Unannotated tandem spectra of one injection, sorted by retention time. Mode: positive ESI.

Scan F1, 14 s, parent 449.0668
m/z;Rel. Int.
185.0418;0.035
192.9876;0.104
203.0540;0.085
283.0199;0.050
365.1058;1.000
366.1106;0.142
381.0810;0.251
382.0827;0.038
383.0803;0.022

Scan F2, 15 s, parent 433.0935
m/z;Rel. Int.
90.0562;0.033
127.0396;0.050
185.0414;0.138
203.0529;0.256
365.1071;1.000
366.1106;0.110

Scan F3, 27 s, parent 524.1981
m/z;Rel. Int.
119.0492;0.046
123.0444;0.117
136.0765;0.699
137.0785;0.061
145.0506;0.021
147.0437;0.093
165.0554;0.890
166.0589;0.105
180.1056;0.029
182.0822;1.000
183.0860;0.146
185.0923;0.035

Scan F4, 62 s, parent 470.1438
m/z;Rel. Int.
138.0665;0.082
181.0728;1.000
182.0756;0.103
237.0306;0.063
255.0408;0.110
273.0514;0.345
274.0522;0.027
289.1262;0.095
399.0846;0.078
417.0952;0.406
418.0970;0.079
435.1047;0.052

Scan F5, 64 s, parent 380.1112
m/z;Rel. Int.
110.0723;0.025
138.0665;0.183
163.0626;0.025
181.0726;1.000
182.0755;0.087
203.0550;0.583
219.0196;0.034
221.0649;0.126
237.0303;0.102
255.0406;0.214
273.0517;0.555
274.0529;0.049
291.0602;0.025
374.0891;0.022

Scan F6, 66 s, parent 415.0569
m/z;Rel. Int.
110.0702;0.268
127.0400;0.044
133.0481;0.031
138.0669;1.000
139.0658;0.074
156.0783;0.139
157.0834;0.036
181.0724;0.334
192.0657;0.089
235.0798;0.064
237.0321;0.058
237.1216;0.186
238.0718;0.103
253.0022;0.090
255.0415;0.065
271.0120;0.095
273.0534;0.239
289.0230;0.037
371.0662;0.036
372.0461;0.043
390.0611;0.125
391.0570;0.039
415.0555;0.532

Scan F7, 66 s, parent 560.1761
m/z;Rel. Int.
138.0668;0.032
181.0728;1.000
182.0757;0.097
203.0549;0.117
218.0569;0.027
221.0654;0.028
237.0303;0.025
255.0406;0.047
273.0513;0.128
399.0847;0.108
400.0876;0.022
417.0948;0.600
418.0977;0.118
435.1052;0.068

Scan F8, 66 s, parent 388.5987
m/z;Rel. Int.
110.0708;0.096
137.0840;0.041
138.0668;0.350
139.0686;0.039
156.0775;0.073
181.0727;1.000
182.0754;0.100
253.0022;0.034

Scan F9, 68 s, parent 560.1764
m/z;Rel. Int.
138.0665;0.030
181.0728;1.000
182.0756;0.093
203.0549;0.126
218.0572;0.025
221.0651;0.026
237.0305;0.025
255.0405;0.049
273.0515;0.131
399.0851;0.107
400.0874;0.022
417.0951;0.619
418.0981;0.120
435.1052;0.070

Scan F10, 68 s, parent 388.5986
m/z;Rel. Int.
108.0554;0.022
110.0713;0.122
135.0669;0.027
137.0831;0.028
138.0669;0.391
139.0694;0.056
156.0774;0.084
163.0632;0.033
181.0729;1.000
182.0752;0.111
253.0040;0.041
271.0112;0.030

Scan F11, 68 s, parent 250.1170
m/z;Rel. Int.
108.0519;0.044
110.0703;0.058
113.9641;0.035
135.0692;0.089
137.0822;0.104
138.0683;0.199
156.9711;0.078
163.0602;0.061
181.0724;1.000
182.0734;0.052
209.9976;0.031
217.0380;0.074

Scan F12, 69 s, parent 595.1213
m/z;Rel. Int.
110.0726;0.035
138.0668;0.167
139.0705;0.020
156.0778;0.048
181.0730;0.119
390.0597;0.028
413.0613;0.062
414.0578;0.026
415.0565;1.000
416.0576;0.189
417.0567;0.110
432.0603;0.031

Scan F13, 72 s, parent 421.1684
m/z;Rel. Int.
127.0390;0.011
181.0715;0.071
225.1563;0.011
237.0304;0.013
238.0731;0.026
242.1892;0.026
255.0402;0.014
273.0520;0.023
287.1125;0.011
289.1259;0.012
385.0883;0.011
403.1070;0.082
405.0963;0.012
417.0923;0.019
419.1537;0.200
421.1690;1.000

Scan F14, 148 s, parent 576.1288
m/z;Rel. Int.
105.0335;0.064
174.0244;0.046
180.0662;0.055
192.0337;0.153
210.0454;0.259
211.0458;0.021
218.0131;0.114
228.0549;0.260
229.0586;0.024
236.0243;0.401
237.0255;0.051
254.0348;0.984
255.0378;0.112
272.0449;0.337
273.0489;0.042
309.0916;0.030
327.1028;0.207
328.1079;0.037
345.1133;0.261
346.1160;0.056
353.0835;0.060
358.0597;0.049
371.0924;0.121
397.0721;0.374
398.0742;0.086
415.0820;1.000
416.0859;0.197
417.0858;0.025

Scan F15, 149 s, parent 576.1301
m/z;Rel. Int.
105.0343;0.091
174.0225;0.040
180.0659;0.069
192.0349;0.163
210.0448;0.205
211.0496;0.025
218.0133;0.116
228.0554;0.282
229.0588;0.029
236.0242;0.379
237.0281;0.029
254.0344;1.000
255.0378;0.097
272.0457;0.349
273.0486;0.028
327.1036;0.235
328.1045;0.040
345.1132;0.248
346.1170;0.044
353.0839;0.046
358.0601;0.052
371.0929;0.107
372.0985;0.025
397.0713;0.312
398.0757;0.074
415.0818;0.793
416.0866;0.175
417.0844;0.034

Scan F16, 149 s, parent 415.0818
m/z;Rel. Int.
105.0344;0.616
118.0662;0.771
142.1193;0.098
150.9889;0.182
168.9962;0.158
171.1519;0.103
192.0315;0.142
200.9837;0.130
208.0054;1.000
210.0052;0.111
210.0440;0.242
226.0173;0.616
227.9945;0.160
228.0569;0.183
234.0746;0.322
236.0230;0.235
236.0899;0.385
237.0895;0.142
239.1034;0.253
239.9953;0.101
254.0359;0.348
268.0371;0.282
272.0417;0.096
286.0546;0.413
325.0652;0.685
326.0658;0.131
341.0532;0.141
343.0726;0.343

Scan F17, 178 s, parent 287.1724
m/z;Rel. Int.
111.0441;0.044
115.0549;0.029
119.0491;0.091
123.0445;0.730
133.0656;0.022
135.0453;0.022
139.0394;1.000
143.0494;0.060
147.0446;0.335
151.0382;0.022
161.0606;0.196
163.0389;0.027
165.0555;0.061
177.0547;0.032
179.0710;0.071
189.0558;0.055
207.0658;0.145
287.1729;0.023

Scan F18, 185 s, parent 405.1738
m/z;Rel. Int.
84.0446;0.074
86.0967;0.046
120.0826;0.155
129.0650;0.093
145.0504;0.050
166.0849;0.041
184.0747;0.039
231.1080;0.064
252.0920;0.042
405.1724;1.000

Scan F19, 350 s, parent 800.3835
m/z;Rel. Int.
152.0692;0.123
170.0815;0.060
184.0742;0.151
188.0957;0.076
206.1048;0.073
220.0333;0.051
294.0749;0.064
335.2593;0.838
336.2638;0.143
447.1843;0.105
476.2705;0.054
536.2791;0.180
554.2882;1.000
555.2928;0.264
556.2971;0.089
584.2979;0.130
585.3070;0.061
602.3107;0.085
800.3948;0.088

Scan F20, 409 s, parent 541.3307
m/z;Rel. Int.
104.1072;0.415
146.9820;0.193
184.0724;0.037
242.2867;0.041
311.6979;0.023
339.2903;0.178
441.2311;0.026
485.2086;0.044
485.2652;1.000
486.2685;0.161
504.3422;0.035
511.7901;0.028
539.3177;0.395
541.3301;0.050

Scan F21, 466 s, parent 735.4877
m/z;Rel. Int.
133.0880;0.011
184.0746;0.102
255.2319;0.075
256.2372;0.031
257.2366;0.019
377.2670;0.115
378.2710;0.094
379.2706;0.019
547.4735;0.027
549.4901;0.034
553.3851;0.015
735.4866;1.000

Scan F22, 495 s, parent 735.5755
m/z;Rel. Int.
184.0737;0.439
237.2245;0.043
281.1364;0.037
376.3212;0.082
378.2990;0.125
379.2823;1.000
380.2846;0.186
381.2863;0.050
547.4631;0.070
549.4813;0.103
550.4979;0.069
577.5256;0.037

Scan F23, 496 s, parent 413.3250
m/z;Rel. Int.
125.0030;0.109
321.2153;0.055
339.2195;0.253
340.2347;0.071
341.2369;0.048
357.2295;0.087
359.2431;0.069
413.3241;1.000

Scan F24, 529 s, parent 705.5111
m/z;Rel. Int.
184.0735;0.121
365.1046;0.097
576.5093;0.042
605.5378;0.044
606.5520;0.050
705.5107;1.000

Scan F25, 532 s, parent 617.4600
m/z;Rel. Int.
331.9563;0.042
393.9764;0.088
413.9743;0.075
455.9873;0.098
475.9964;0.099
477.9903;0.197
540.0041;0.430
558.0152;0.142
615.5861;0.044
617.4607;1.000

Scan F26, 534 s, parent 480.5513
m/z;Rel. Int.
365.1093;0.093
461.4312;0.044
480.5542;1.000

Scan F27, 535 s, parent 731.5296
m/z;Rel. Int.
135.1174;0.015
184.0741;0.385
185.0773;0.022
274.2736;0.016
547.4694;0.038
549.4899;0.043
731.5295;1.000

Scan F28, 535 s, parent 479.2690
m/z;Rel. Int.
133.0905;0.066
479.2689;1.000

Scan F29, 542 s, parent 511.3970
m/z;Rel. Int.
508.5812;0.271
509.5873;0.173
511.3978;1.000

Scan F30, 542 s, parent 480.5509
m/z;Rel. Int.
365.1071;0.114
478.3889;0.168
480.5523;1.000

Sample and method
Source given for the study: food metagenome
Mass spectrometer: maXis
Preparation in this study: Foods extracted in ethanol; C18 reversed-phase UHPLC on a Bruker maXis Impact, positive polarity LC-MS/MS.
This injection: method: C18 RP-UHPLC, positive mode, maXis Impact; dose: 1x dilution; material: food; extract: ethanol
Title: FOOD Project - Plate 1
